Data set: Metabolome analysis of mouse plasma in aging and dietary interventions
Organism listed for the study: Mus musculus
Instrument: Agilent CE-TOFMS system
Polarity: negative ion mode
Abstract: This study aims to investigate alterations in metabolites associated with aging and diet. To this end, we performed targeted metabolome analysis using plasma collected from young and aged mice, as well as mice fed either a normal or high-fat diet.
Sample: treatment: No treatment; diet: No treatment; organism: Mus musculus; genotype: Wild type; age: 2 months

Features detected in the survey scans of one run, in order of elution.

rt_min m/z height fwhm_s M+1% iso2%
6.81 60.491 3.9e3 3 - -
6.81 92.380 2.8e3 3 - -
6.81 77.022 1.8e3 14 - -
6.81 61.828 1.4e3 9 - -
6.82 121.259 2.2e3 6 - -
6.82 73.028 1.5e3 11 - -
6.83 61.408 1.9e3 3 - -
6.83 118.933 1.7e3 7 - -
6.83 61.582 1.7e3 5 - -
6.84 58.820 4.1e3 7 - -
6.84 60.545 3.8e3 5 - -
6.85 60.143 7.3e3 6 - -
6.85 120.204 6.7e3 3 - -
6.85 120.791 2.8e3 4 - -
6.85 61.509 1.7e3 9 - -
6.85 118.882 1.6e3 5 - -
6.87 123.989 1.9e3 7 - -
6.87 61.806 1.5e3 6 - -
6.89 58.937 4.5e3 4 - -
6.89 60.745 3.0e3 8 - -
6.89 60.935 2.5e3 5 - -
6.89 121.509 1.9e3 6 - -
6.89 118.078 1.8e3 4 - -
6.89 118.894 1.6e3 3 - -
6.92 60.518 3.8e3 5 - -
6.92 152.063 2.3e3 128 - -
6.92 121.470 1.7e3 5 - -
6.93 60.184 7.0e3 6 - -
6.93 60.826 2.8e3 9 - -
6.94 61.089 3.1e3 15 - -
6.94 72.995 1.3e3 29 - -
6.95 60.301 5.4e3 3 - -
6.95 58.971 4.5e3 6 - -
6.95 120.619 3.6e3 6 - -
6.95 120.663 3.3e3 7 - -
6.95 58.518 2.5e3 6 - -
6.95 61.372 1.9e3 7 - -
6.95 61.472 1.9e3 5 - -
6.96 58.731 4.0e3 5 - -
6.96 106.024 2.2e3 43 - -
6.96 61.427 1.8e3 7 - -
6.96 89.024 1.4e3 13 - -
6.97 118.293 2.0e3 8 - -
6.98 60.455 4.4e3 8 - -
6.98 92.553 1.8e3 10 - -
6.98 61.892 1.4e3 5 - -
6.99 118.590 1.8e3 9 - -
6.99 61.929 1.4e3 5 - -
7.01 61.171 2.5e3 8 - -
7.01 118.141 2.0e3 4 - -
7.01 118.172 2.0e3 5 - -
7.01 682.021 1.6e3 31 - -
7.02 61.390 2.0e3 5 - -
7.03 60.962 2.5e3 6 - -
7.03 73.031 1.7e3 62 - -
7.03 61.901 1.4e3 4 - -
7.04 120.421 4.5e3 4 - -
7.04 118.932 1.7e3 11 - -
7.05 58.727 4.1e3 11 - -
7.05 60.772 2.9e3 7 - -
7.06 61.094 3.1e3 5 - -
7.06 61.117 2.6e3 7 - -
7.07 60.238 6.2e3 7 - -
7.07 61.856 1.4e3 7 - -
7.07 61.874 1.3e3 5 - -
7.10 60.400 4.7e3 4 - -
7.12 61.190 2.5e3 9 - -
7.13 121.143 2.6e3 5 - -
7.13 62.031 2.4e3 5 - -
7.13 194.983 2.2e3 11 - -
7.13 118.400 1.9e3 7 - -
7.13 118.628 1.8e3 8 - -
7.13 121.880 1.3e3 5 - -
7.14 120.357 4.7e3 7 - -
7.14 120.664 3.2e3 4 - -
7.14 61.518 1.8e3 6 - -
7.15 92.369 3.1e3 4 - -
7.15 61.737 1.4e3 3 - -
7.15 66.001 1.4e3 17 - -
7.16 92.195 4.9e3 6 - -
7.16 60.926 2.6e3 6 - -
7.16 92.542 2.0e3 6 - -
7.17 92.313 3.3e3 5 - -
7.17 120.990 2.5e3 11 - -
7.18 121.804 1.4e3 6 - -
7.20 61.445 1.8e3 7 - -
7.20 118.717 1.7e3 4 - -
7.21 60.220 6.2e3 7 - -
7.21 92.190 4.9e3 7 - -
7.21 58.971 4.4e3 5 - -
7.21 91.035 1.3e3 7 - -
7.22 61.865 1.5e3 7 - -
7.23 118.869 1.7e3 4 - -
7.24 121.560 1.6e3 6 - -
7.26 194.988 2.3e3 40 - -
7.26 62.231 1.3e3 3 - -
7.26 121.900 1.3e3 8 - -
7.27 119.809 8.4e3 7 - -
7.27 119.873 7.4e3 6 - -
7.27 120.702 3.2e3 7 - -
7.28 59.949 7.5e3 6 - -
7.28 60.464 4.2e3 5 - -
7.28 60.962 2.5e3 7 - -
7.28 106.025 2.1e3 15 - -
7.30 61.231 2.3e3 5 - -
7.30 154.999 1.5e3 9 - -
7.31 59.877 8.5e3 8 - -
7.31 60.749 3.0e3 9 - -
7.32 61.404 2.0e3 5 - -
7.33 60.418 4.4e3 7 - -
7.33 118.501 1.8e3 5 - -
7.33 65.998 1.5e3 15 - -
7.35 92.162 5.9e3 7 - -
7.36 61.783 1.4e3 5 - -
7.36 92.704 1.4e3 4 - -
7.37 155.004 1.5e3 17 - -
7.38 60.364 4.8e3 4 - -
7.38 121.239 2.1e3 5 - -
7.38 118.444 1.9e3 3 - -
7.38 86.002 1.4e3 68 - -
7.40 61.696 1.6e3 5 - -
7.41 60.184 6.7e3 5 - -
7.41 118.255 2.0e3 4 - -
7.41 121.599 1.6e3 5 - -
7.42 121.406 2.0e3 8 - -
7.42 118.564 1.8e3 10 - -
7.42 118.933 1.7e3 9 - -
7.43 120.242 5.5e3 5 - -
7.43 121.817 1.4e3 7 - -
7.44 61.089 3.0e3 4 - -
7.45 120.504 3.7e3 6 - -
7.46 58.909 4.0e3 3 - -
7.46 91.037 1.3e3 5 - -
7.46 77.022 1.3e3 7 - -
7.48 58.528 3.1e3 5 - -
7.48 121.534 1.6e3 5 - -
7.50 60.166 7.1e3 19 - -
7.50 92.564 1.9e3 8 - -
7.50 144.996 1.5e3 16 - -
7.51 118.653 1.6e3 7 - -
7.52 120.574 3.6e3 5 - -
7.52 60.608 3.6e3 5 - -
7.52 92.380 3.0e3 5 - -
7.52 61.253 2.2e3 7 - -
7.53 60.672 3.3e3 8 - -
7.53 60.717 3.1e3 8 - -
7.53 65.997 1.5e3 13 - -
7.54 120.715 3.0e3 6 - -
7.54 62.024 2.2e3 5 - -
7.56 60.962 2.6e3 9 - -
7.57 58.686 4.1e3 7 - -
7.57 118.040 1.8e3 7 - -
7.57 61.627 1.6e3 5 - -
7.57 61.911 1.5e3 9 - -
7.59 61.655 1.6e3 8 - -
7.60 120.766 2.9e3 11 - -
7.60 61.190 2.3e3 4 - -
7.61 60.184 7.2e3 12 - -
7.61 61.285 2.1e3 11 - -
7.61 61.450 1.8e3 5 - -
7.62 120.376 4.7e3 7 - -
7.62 58.971 4.5e3 9 - -
7.62 121.142 2.7e3 5 - -
7.62 77.022 2.0e3 7 - -
7.62 118.837 1.5e3 6 - -
7.63 58.731 4.1e3 7 - -
7.63 58.891 4.0e3 7 - -
7.64 58.758 4.2e3 4 - -
7.64 118.806 1.6e3 6 - -
7.65 194.983 1.6e3 9 - -
7.66 61.463 1.8e3 5 - -
7.66 118.963 1.7e3 6 - -
7.67 69.964 1.5e3 19 - -
7.69 655.990 1.6e3 25 - -
7.70 120.318 4.8e3 10 - -
7.70 120.529 3.7e3 4 - -
7.70 58.580 3.4e3 5 - -
7.70 121.880 1.4e3 3 - -
7.71 120.172 7.0e3 10 - -
7.71 120.977 2.4e3 9 - -
7.72 152.059 1.6e3 6 - -
7.73 118.103 1.9e3 3 - -
7.74 98.968 3.4e3 39 - -
7.75 92.224 4.7e3 7 - -
7.77 60.206 6.4e3 6 - -
7.77 61.994 4.2e3 5 - -
7.77 60.518 4.0e3 9 - -
7.77 118.640 1.7e3 5 - -
7.79 58.767 4.4e3 8 - -
7.79 134.047 1.9e3 5 - -
7.81 66.001 1.4e3 11 - -
7.82 60.184 7.0e3 12 - -
7.84 92.195 4.8e3 9 - -
7.84 92.291 3.5e3 8 - -
7.84 60.922 2.6e3 7 - -
7.84 118.248 2.1e3 8 - -
7.84 118.932 1.7e3 7 - -
7.84 655.985 1.5e3 14 - -
7.85 120.945 2.5e3 13 - -
7.85 61.490 1.8e3 5 - -
7.86 118.970 1.6e3 4 - -
7.87 119.936 6.8e3 5 - -
7.87 58.941 4.8e3 17 - -
7.87 92.542 1.9e3 9 - -
7.90 119.885 7.2e3 5 - -
7.90 120.996 2.3e3 8 - -
7.91 60.360 5.0e3 5 - -
7.91 92.313 3.1e3 8 - -
7.91 128.998 2.2e3 45 - -
7.91 61.390 1.9e3 5 - -
7.93 134.044 2.4e3 44 - -
7.94 92.469 2.2e3 5 - -
7.94 655.992 1.8e3 25 - -
7.94 121.611 1.6e3 5 - -
7.94 61.691 1.6e3 7 - -
7.94 118.856 1.5e3 8 - -
7.96 120.172 6.9e3 12 - -
7.96 60.229 6.1e3 4 - -
7.96 118.293 2.0e3 4 - -
7.96 121.406 1.9e3 5 - -
7.96 117.971 1.7e3 5 - -
7.97 60.274 5.7e3 4 - -
7.97 60.446 4.4e3 7 - -
7.97 92.509 2.0e3 5 - -
7.97 118.907 1.5e3 6 - -
7.99 58.865 4.1e3 7 - -
7.99 118.933 1.7e3 7 - -
8.00 59.954 7.4e3 5 - -
8.00 58.771 4.3e3 7 - -
8.00 120.383 4.3e3 7 - -
8.00 58.633 3.6e3 5 - -
8.00 120.798 2.7e3 5 - -
8.00 194.988 1.7e3 51 - -
8.01 61.655 1.6e3 10 - -
8.01 65.997 1.3e3 7 - -
8.04 60.686 3.2e3 7 - -
8.04 61.924 1.3e3 5 - -
8.05 60.627 3.4e3 5 - -
8.06 60.184 6.7e3 4 - -
8.06 60.265 5.6e3 5 - -
8.07 120.561 3.5e3 5 - -
8.07 62.028 2.2e3 5 - -
8.10 124.036 2.3e3 10 - -
8.10 61.481 1.8e3 9 - -
8.11 91.038 2.5e3 5 - -
8.11 92.425 2.4e3 9 - -
8.11 61.367 1.9e3 5 - -
8.11 118.552 1.8e3 5 - -
8.11 121.547 1.6e3 6 - -
8.12 98.968 3.3e3 16 - -
8.12 118.273 1.9e3 5 - -
8.12 72.993 1.6e3 43 - -
8.13 61.253 2.1e3 3 - -
8.13 118.824 1.6e3 5 - -
8.13 92.716 1.4e3 5 - -
8.14 60.437 4.4e3 7 - -
8.14 124.040 2.3e3 9 - -
8.16 60.166 6.9e3 11 - -
8.16 92.638 1.5e3 7 - -
8.16 121.765 1.4e3 3 - -
8.19 60.735 3.2e3 9 - -
8.19 118.856 1.8e3 7 - -
8.19 61.463 1.8e3 8 - -
8.20 120.172 6.9e3 19 - -
8.21 120.830 2.6e3 5 - -
8.21 118.494 1.8e3 11 - -
8.21 106.021 1.7e3 5 - -
8.21 72.992 1.6e3 3 - -
8.21 118.983 1.5e3 5 - -
8.22 61.258 2.1e3 5 - -
8.23 60.211 6.2e3 5 - -
8.23 120.395 4.0e3 5 - -
8.23 86.002 1.4e3 191 - -
8.24 61.354 1.9e3 5 - -
8.26 60.184 6.7e3 11 - -
8.26 92.257 3.9e3 8 - -
8.26 92.486 2.3e3 4 - -
8.26 61.833 1.4e3 3 - -
8.28 61.185 2.3e3 5 - -
8.31 59.913 8.4e3 7 - -
8.32 60.202 6.4e3 5 - -
8.32 60.988 5.5e3 12 - -
8.32 60.935 2.4e3 5 - -
8.32 655.994 1.6e3 9 - -
8.32 61.677 1.6e3 5 - -
8.34 60.166 6.7e3 15 - -
8.34 92.475 2.2e3 3 - -
8.34 121.432 1.8e3 4 - -
8.34 118.933 1.6e3 5 - -
8.35 120.830 2.5e3 5 - -
8.36 94.018 4.0e3 4 - -
8.36 75.980 2.4e3 218 - -
8.39 121.406 1.7e3 7 - -
8.39 61.810 1.4e3 6 - -
8.40 61.664 1.5e3 4 - -
8.42 72.996 1.8e3 5 - -
8.42 77.022 1.5e3 16 - -
8.43 120.242 5.1e3 8 - -
8.43 98.968 3.1e3 13 - -
8.43 106.025 1.7e3 11 - -
8.43 73.029 1.5e3 40 - -
8.44 120.612 3.2e3 7 - -
8.44 62.024 2.2e3 11 - -
8.45 60.400 4.5e3 7 - -
8.45 120.421 4.4e3 8 - -
8.45 60.554 3.8e3 5 - -
8.46 61.604 1.6e3 8 - -
8.46 61.768 1.5e3 5 - -
8.46 62.075 1.3e3 3 - -
8.48 60.581 3.5e3 7 - -
8.48 118.337 1.8e3 7 - -
8.49 60.184 6.8e3 6 - -
8.50 121.457 1.7e3 6 - -
8.51 60.202 6.1e3 8 - -
8.51 120.945 2.2e3 5 - -
8.51 61.354 2.0e3 8 - -
8.51 95.997 1.3e3 11 - -
8.51 194.983 1.3e3 20 - -
8.52 72.995 1.7e3 21 - -
8.53 92.161 5.6e3 6 - -
8.53 92.291 3.4e3 3 - -
8.53 92.336 3.2e3 13 - -
8.53 62.029 2.2e3 4 - -
8.53 61.581 1.6e3 4 - -
8.54 61.714 1.5e3 7 - -
8.55 120.172 6.7e3 5 - -
8.55 134.047 1.8e3 5 - -
8.55 118.103 1.7e3 7 - -
8.55 61.563 1.6e3 5 - -
8.55 121.624 1.5e3 7 - -
8.55 61.892 1.3e3 9 - -
8.58 128.999 2.4e3 29 - -
8.58 61.472 1.7e3 9 - -
8.60 61.810 1.4e3 5 - -
8.61 73.031 1.4e3 74 - -
8.62 120.894 2.3e3 8 - -
8.62 124.036 2.1e3 3 - -
8.62 92.581 1.8e3 7 - -
8.63 61.737 1.5e3 6 - -
8.63 655.995 1.4e3 7 - -
8.64 60.908 2.6e3 5 - -
8.64 62.032 2.3e3 5 - -
8.64 655.986 1.5e3 9 - -
8.64 121.675 1.5e3 5 - -
8.65 60.473 4.0e3 7 - -
8.65 91.041 1.7e3 11 - -
8.67 60.166 6.6e3 5 - -
8.67 80.976 2.9e3 78 - -
8.68 120.370 4.3e3 7 - -
8.69 69.966 4.9e3 23 - -
8.69 60.590 3.5e3 5 - -
8.70 98.972 5.0e3 13 - -
8.70 92.492 2.1e3 7 - -
8.71 123.988 4.4e3 2 - -
8.72 58.941 4.6e3 5 - -
8.72 58.766 4.4e3 7 - -
8.72 60.568 3.8e3 5 - -
8.72 121.239 2.0e3 7 - -
8.72 62.337 1.4e3 9 - -
8.73 60.184 6.7e3 9 - -
8.73 120.209 6.6e3 7 - -
8.74 120.689 3.2e3 5 - -
8.74 106.021 2.0e3 13 - -
8.75 61.171 2.5e3 3 - -
8.75 118.248 2.0e3 7 - -
8.77 118.375 1.8e3 5 - -
8.77 61.714 1.5e3 7 - -
8.79 60.301 5.4e3 5 - -
8.79 60.572 3.6e3 6 - -
8.79 94.991 3.0e3 9 - -
8.79 118.932 1.8e3 11 - -
8.79 121.521 1.6e3 5 - -
8.80 92.162 6.2e3 8 - -
8.80 120.478 4.2e3 9 - -
8.80 58.633 3.6e3 3 - -
8.80 92.592 1.6e3 7 - -
8.81 60.844 2.8e3 7 - -
8.81 124.035 2.5e3 34 - -
8.81 61.335 2.0e3 5 - -
8.81 121.368 1.9e3 5 - -
8.82 60.391 5.1e3 8 - -
8.82 110.972 4.5e3 7 - -
8.82 120.779 2.8e3 3 - -
8.82 118.571 1.9e3 3 - -
8.82 61.910 1.4e3 7 - -
8.83 60.238 5.9e3 7 - -
8.83 110.976 4.6e3 9 - -
8.83 124.955 3.2e3 5 - -
8.83 120.983 2.5e3 4 - -
8.84 92.336 3.1e3 7 - -
8.84 61.623 1.7e3 3 - -
8.84 121.650 1.6e3 5 - -
8.84 208.945 1.5e3 7 - -
8.85 61.167 2.3e3 6 - -
8.85 118.223 2.0e3 11 - -
8.85 118.805 1.6e3 5 - -
8.87 98.959 6.8e3 5 - -
8.87 196.920 5.7e3 5 - -
8.87 120.421 4.3e3 4 - -
8.87 79.956 2.4e3 4 - -
